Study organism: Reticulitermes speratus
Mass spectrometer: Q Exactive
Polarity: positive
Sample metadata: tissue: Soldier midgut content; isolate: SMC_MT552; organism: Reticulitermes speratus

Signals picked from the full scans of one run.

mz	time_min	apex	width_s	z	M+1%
601.519	37.59	1.2e5	12	1	44
662.572	37.59	5.9e4	12	-	-
683.502	37.59	3.3e4	13	-	-
377.320	37.59	2.6e4	10	-	-
304.307	37.59	2.2e4	36	-	-
254.881	37.63	2.7e4	93	-	-
386.254	37.63	2.5e4	54	-	-
377.019	37.66	3.0e4	83	-	-
380.017	37.66	2.9e4	37	-	-
669.486	37.66	2.8e4	13	-	-
610.577	37.69	7.7e4	13	1	46
568.567	37.69	4.9e4	15	-	-
648.556	37.69	3.4e4	11	1	58
648.533	37.69	3.2e4	11	-	-
632.560	37.69	2.9e4	15	-	-
592.567	37.69	2.6e4	15	-	-
799.545	37.69	2.5e4	17	-	-
820.524	37.69	2.4e4	15	-	-
340.063	37.69	2.2e4	38	-	-
513.843	37.72	5.8e4	19	-	-
571.905	37.72	5.0e4	13	-	-
745.594	37.72	2.6e4	19	-	-
554.870	37.72	2.3e4	19	-	-
580.567	37.78	9.7e4	14	1	36
603.496	37.78	7.3e4	11	-	-
782.568	37.78	7.2e4	17	1	51
521.433	37.78	5.8e4	8	-	-
798.542	37.78	5.8e4	17	-	-
603.523	37.78	5.5e4	14	1	48
587.549	37.78	4.6e4	11	-	-
618.523	37.78	3.6e4	13	-	-
505.460	37.78	3.3e4	14	-	-
602.548	37.78	2.9e4	21	-	-
337.196	37.78	2.6e4	20	-	-
794.568	37.81	5.5e4	10	1	57
810.541	37.81	4.2e4	12	-	-
824.615	37.81	2.7e4	44	-	-
742.574	37.84	5.5e4	11	-	-
896.675	37.84	4.7e4	10	1	83
912.709	37.84	3.1e4	10	-	-
